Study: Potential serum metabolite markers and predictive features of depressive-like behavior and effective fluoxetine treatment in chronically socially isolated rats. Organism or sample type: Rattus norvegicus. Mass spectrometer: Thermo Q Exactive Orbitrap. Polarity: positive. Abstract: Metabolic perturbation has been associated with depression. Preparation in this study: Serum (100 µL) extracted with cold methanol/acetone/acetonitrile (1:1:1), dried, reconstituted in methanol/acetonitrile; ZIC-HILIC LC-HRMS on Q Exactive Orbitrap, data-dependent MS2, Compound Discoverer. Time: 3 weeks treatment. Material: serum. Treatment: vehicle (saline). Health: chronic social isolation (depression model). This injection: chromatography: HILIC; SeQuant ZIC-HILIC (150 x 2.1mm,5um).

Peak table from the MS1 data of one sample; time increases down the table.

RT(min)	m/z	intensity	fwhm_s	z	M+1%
3.19	130.0775	3.9e5	22	-	-
3.19	172.0878	3.6e5	19	-	-
3.19	416.1095	3.5e5	16	-	-
3.19	143.0070	3.4e5	19	-	-
3.19	142.0774	3.1e5	19	-	-
3.19	240.1366	2.6e5	29	-	-
3.19	142.0230	2.5e5	26	-	-
3.19	60.2738	2.3e5	19	-	-
3.19	240.1945	2.2e5	32	-	-
3.19	192.0567	2.2e5	19	-	-
3.19	127.0532	1.7e5	26	-	-
3.19	157.0882	1.6e5	29	-	-
3.19	67.0532	1.5e5	23	-	-
3.19	77.0374	1.3e5	13	-	-
3.24	719.1933	6.7e5	13	-	-
3.24	83.0690	9.1e4	52	-	-
3.29	67.0417	2.4e5	161	-	-
3.35	137.0456	7.8e5	13	-	-
3.35	375.2088	1.7e5	16	-	-
3.40	152.0703	1.8e5	10	-	-
3.40	83.0513	7.0e4	29	-	-
3.46	640.4402	8.6e5	13	1	49
3.46	61.0427	7.2e5	10	-	-
3.46	61.0339	6.2e5	13	-	-
3.46	148.0754	5.9e5	16	-	-
3.46	227.1020	4.0e5	19	-	-
3.46	170.1172	3.6e5	16	-	-
3.46	61.0517	3.0e5	10	-	-
3.46	120.0653	2.8e5	13	-	-
3.46	280.0477	2.6e5	16	-	-
3.46	403.2400	1.9e5	13	-	-
3.46	335.0210	1.4e5	19	-	-
3.46	238.0586	1.1e5	26	-	-
3.51	284.3304	1.2e6	13	1	17
3.51	103.0630	1.0e6	16	-	-
3.51	101.0789	1.7e5	29	-	-
3.51	488.0621	1.2e5	16	-	-
3.51	350.2678	1.2e5	13	-	-
3.51	228.1954	1.0e5	19	-	-
3.51	416.1269	9.0e4	26	-	-
3.51	79.0501	8.8e4	13	-	-
3.51	194.1173	7.9e4	26	-	-
3.51	124.0391	6.9e4	26	-	-
3.51	403.1336	4.6e4	23	-	-
3.56	102.0631	5.5e5	13	-	-
3.56	179.0583	1.6e5	23	-	-
3.61	126.0184	1.5e6	16	-	-
3.61	665.1463	6.1e5	13	-	-
3.61	128.0154	4.8e5	13	-	-
3.61	167.0069	3.1e5	16	-	-
3.61	138.9943	3.0e5	16	-	-
3.61	248.0832	3.0e5	19	-	-
3.61	190.0496	1.6e5	19	-	-
3.61	144.0930	1.6e5	13	-	-
3.61	166.0134	1.1e5	13	-	-
3.67	196.0599	9.4e5	13	-	-
3.67	253.0479	8.4e5	13	-	-
3.67	363.2089	7.6e5	13	-	-
3.67	225.0806	6.4e5	16	-	-
3.67	342.3355	3.3e5	19	-	-
3.67	402.1302	3.0e5	16	-	-
3.67	242.2832	2.4e5	13	-	-
3.67	134.0597	2.4e5	16	-	-
3.67	429.3715	1.7e5	23	-	-
3.67	320.2939	1.3e5	19	-	-
3.67	612.4092	9.1e4	16	-	-
3.72	151.0610	6.6e5	16	-	-
3.72	244.1902	3.1e5	26	-	-
3.72	294.0630	3.0e5	16	-	-
3.72	244.0268	2.1e5	16	-	-
3.72	171.1488	1.1e5	29	-	-
3.78	168.0651	5.9e5	16	-	-
3.78	150.0547	5.9e5	20	-	-
3.78	60.0445	5.8e5	39	-	-
3.78	144.0652	4.1e5	33	-	-
3.78	219.1737	3.0e5	29	-	-
3.78	77.0368	1.2e5	16	-	-
3.83	148.0423	1.1e6	16	-	-
3.83	269.0949	3.8e5	19	-	-
3.83	126.0547	2.8e5	23	-	-
3.83	122.0961	1.9e5	39	-	-
3.83	272.2572	8.1e4	20	-	-
3.83	83.0400	8.1e4	33	-	-
3.83	74.0598	7.1e4	49	-	-
3.83	122.0598	6.4e4	46	-	-
3.89	450.3499	1.6e6	13	-	-
3.89	164.0524	1.5e6	13	-	-
3.89	147.0914	1.0e6	13	-	-
3.89	256.0906	7.6e5	13	-	-
3.89	77.0376	5.8e5	10	-	-
3.89	120.0804	5.4e5	13	-	-
3.89	224.1032	4.8e5	13	-	-
3.89	103.0531	4.5e5	10	-	-
3.89	71.9894	4.4e5	13	-	-
3.89	105.0689	4.1e5	13	-	-
3.89	191.0629	3.6e5	13	-	-
3.89	220.1028	3.4e5	13	-	-
3.89	149.0707	3.0e5	26	-	-
3.89	152.0496	1.9e5	13	-	-
3.89	554.3238	1.5e5	13	-	-
3.89	82.0415	1.0e5	16	-	-
3.89	83.0686	9.6e4	33	-	-
3.89	139.1188	8.2e4	20	-	-
3.94	257.1122	6.8e5	13	-	-
3.94	83.0576	5.6e5	33	-	-
3.94	79.0532	2.6e5	10	-	-
3.94	91.0531	1.1e5	33	-	-
3.99	115.0499	1.4e6	16	-	-
3.99	90.0547	9.2e5	16	-	-
3.99	112.0503	8.1e5	16	-	-
3.99	200.2368	8.0e5	10	-	-
3.99	286.1026	7.8e5	19	-	-
3.99	154.0606	7.2e5	13	-	-
3.99	83.0581	5.8e5	29	-	-
3.99	83.0542	1.1e5	49	-	-
4.05	84.0572	6.2e5	62	-	-
4.05	177.0462	2.4e5	26	-	-
4.05	181.0525	2.3e5	20	-	-
4.05	101.0708	1.6e5	66	-	-
4.05	219.1121	9.0e4	26	-	-
4.10	165.0462	1.4e6	13	-	-
4.10	128.0618	1.2e6	13	-	-
4.10	237.1052	1.1e6	16	-	-
4.10	475.1900	8.9e5	13	-	-
4.10	151.0305	8.2e5	13	-	-
4.10	60.0230	7.7e5	13	-	-
4.10	129.0696	7.4e5	13	-	-
4.10	239.0893	7.4e5	13	-	-
4.10	115.0531	6.4e5	13	-	-
4.10	115.0540	6.4e5	13	-	-
4.10	140.0259	6.2e5	13	-	-
4.10	167.0069	6.0e5	13	-	-
4.10	153.0694	5.7e5	13	-	-
4.10	356.3510	5.4e5	13	-	-
4.10	154.0773	5.4e5	13	-	-
4.10	141.0098	5.2e5	13	-	-
4.10	116.0611	4.5e5	13	-	-
4.10	168.0805	3.9e5	13	-	-
4.10	118.0648	3.1e5	29	-	-
4.10	138.9943	2.9e5	13	-	-
4.10	430.3881	2.9e5	13	-	-
4.10	248.0832	2.7e5	13	-	-
4.10	400.3772	2.6e5	13	-	-
4.10	130.0773	2.4e5	13	-	-
4.10	144.0930	2.4e5	13	-	-
4.10	130.0648	1.8e5	52	-	-
4.10	114.0102	1.8e5	13	-	-
4.10	137.0140	1.6e5	13	-	-
4.10	242.1115	1.4e5	16	-	-
4.10	60.2738	1.3e5	13	-	-
4.10	495.6514	1.2e5	16	-	-
4.10	101.0373	1.1e5	13	-	-
4.10	67.0536	5.1e4	13	-	-
4.16	374.1911	8.6e4	23	-	-
4.21	374.3618	1.4e6	13	-	-
4.21	517.3295	8.9e5	20	1	29
4.21	402.3569	7.1e5	13	-	-
4.21	449.2458	2.9e5	13	-	-
4.21	418.3881	2.3e5	13	-	-
4.21	134.0597	1.6e5	13	-	-
4.27	402.1304	3.1e5	13	-	-
4.27	230.1749	1.9e5	17	-	-
4.27	404.1273	9.3e4	17	-	-
4.27	184.1693	3.8e4	13	-	-
4.27	410.2653	3.0e4	17	-	-
4.27	164.0535	2.8e4	23	-	-
4.27	129.0543	1.7e4	20	-	-
4.32	390.3567	7.1e5	13	1	21
4.32	500.3026	5.5e5	23	1	31
4.32	464.2817	4.2e5	30	1	31
4.32	130.0860	3.5e5	30	-	-
4.32	267.1154	2.1e5	23	-	-
4.32	482.2923	1.9e5	20	-	-
4.32	286.3100	1.5e5	13	-	-
4.32	146.0598	1.4e5	20	-	-
4.32	531.3089	1.3e5	17	-	-
4.32	305.0859	6.0e4	23	-	-
4.32	628.4038	5.4e4	13	-	-
4.32	267.1334	4.9e4	27	-	-
4.32	120.0653	4.1e4	126	-	-
4.32	163.0614	3.9e4	30	-	-
4.32	327.0680	3.8e4	13	-	-
4.32	272.2580	3.1e4	23	-	-
4.32	139.1227	3.1e4	20	-	-
4.38	104.1068	1.0e6	20	-	-
4.38	88.0391	4.9e5	33	-	-
4.38	116.0704	4.6e5	17	-	-
4.38	205.1332	3.5e5	13	-	-
4.38	191.0633	1.9e5	20	-	-
4.38	232.1541	1.8e5	13	-	-
4.38	505.1923	1.7e5	10	-	-
4.38	235.0892	1.3e5	23	-	-
4.38	197.0739	1.2e5	13	-	-
4.38	118.1224	1.2e5	20	-	-
4.38	132.0805	1.1e5	20	-	-
4.38	63.2740	1.0e5	20	-	-
4.38	120.0806	9.6e4	20	-	-
4.38	293.1404	7.5e4	13	-	-
4.38	401.2610	6.5e4	17	-	-
4.38	490.1914	5.0e4	13	-	-
